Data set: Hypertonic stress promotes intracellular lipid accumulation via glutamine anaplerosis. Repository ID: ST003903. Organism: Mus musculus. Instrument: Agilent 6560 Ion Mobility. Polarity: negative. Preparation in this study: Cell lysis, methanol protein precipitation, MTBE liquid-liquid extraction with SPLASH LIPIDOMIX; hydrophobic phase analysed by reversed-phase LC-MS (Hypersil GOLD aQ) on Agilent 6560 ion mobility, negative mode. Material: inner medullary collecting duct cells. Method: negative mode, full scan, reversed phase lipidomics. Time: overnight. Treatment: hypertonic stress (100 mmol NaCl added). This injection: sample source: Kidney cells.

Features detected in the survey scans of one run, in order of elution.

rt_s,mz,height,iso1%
759,1464.0434,1.1e4,68
759,1612.1106,8.6e3,-
759,381.0102,7.5e3,-
759,435.0122,7.4e3,-
760,726.5098,1.3e4,-
760,1566.1173,1.3e4,77
760,239.0596,1.2e4,-
760,930.5778,8.6e3,-
760,411.0121,8.4e3,-
760,417.0122,8.0e3,-
760,717.0404,7.8e3,-
760,589.0293,7.8e3,-
760,695.0366,7.6e3,-
761,357.0035,9.4e3,-
761,280.9997,8.9e3,-
761,499.0166,8.9e3,-
761,403.0113,8.4e3,-
761,697.0375,8.2e3,-
761,523.0213,7.9e3,-
761,783.0469,7.7e3,-
761,236.9967,7.5e3,-
761,517.0182,7.4e3,-
762,165.0401,1.7e4,-
762,841.5207,1.2e4,81
762,431.0117,9.6e3,-
762,313.0783,9.0e3,-
762,319.0013,8.9e3,-
762,601.0283,8.8e3,-
762,643.0336,8.4e3,-
762,335.0018,8.4e3,-
762,359.0042,8.3e3,-
762,543.0252,8.3e3,-
762,641.0325,8.3e3,-
762,765.0449,8.2e3,-
762,351.0045,8.1e3,-
762,269.0010,8.1e3,-
762,585.0281,8.0e3,-
762,298.9999,7.9e3,-
762,389.0102,7.7e3,-
762,739.0423,7.6e3,-
762,663.0340,7.5e3,-
762,763.0445,7.5e3,-
762,819.0518,7.5e3,-
762,369.0032,7.5e3,-
762,355.0121,7.5e3,-
762,841.0493,7.4e3,-
763,607.5659,1.3e4,-
763,832.5118,1.1e4,-
763,331.0013,9.5e3,-
763,457.0157,9.0e3,-
763,401.0088,8.9e3,-
763,741.0399,8.9e3,-
763,693.0360,8.7e3,-
763,587.0285,8.6e3,-
763,291.0055,8.4e3,-
763,779.0472,8.3e3,-
763,367.0073,8.3e3,-
763,447.0165,8.2e3,-
763,631.0304,8.1e3,-
763,541.0254,8.1e3,-
763,571.0296,8.0e3,-
763,453.0169,8.0e3,-
763,529.0204,8.0e3,-
763,451.0131,8.0e3,-
763,471.0151,8.0e3,-
763,413.0125,7.9e3,-
763,533.0231,7.9e3,-
763,629.0324,7.9e3,-
763,473.0158,7.8e3,-
763,305.0021,7.8e3,-
763,365.0100,7.7e3,-
763,699.0379,7.6e3,-
763,371.0106,7.6e3,-
763,407.0092,7.5e3,-
763,575.0270,7.4e3,-
763,375.0048,7.4e3,-
764,782.4970,2.2e4,48
764,1518.0800,1.6e4,96
764,594.5109,1.1e4,-
764,307.0029,9.6e3,-
764,381.0039,9.3e3,-
764,483.0175,9.1e3,-
764,351.0082,9.0e3,-
764,505.0194,9.0e3,-
764,563.5394,8.9e3,-
764,474.2850,8.8e3,-
764,286.9977,8.6e3,-
764,593.0302,8.6e3,-
764,449.0137,8.6e3,-
764,519.0229,8.5e3,-
764,689.0367,8.3e3,-
764,583.0270,8.2e3,-
764,831.0500,8.2e3,-
764,469.0189,8.0e3,-
764,865.0528,8.0e3,-
764,259.0011,7.9e3,-
764,645.0330,7.9e3,-
764,421.0132,7.9e3,-
764,747.0425,7.7e3,-
764,395.0095,7.5e3,-
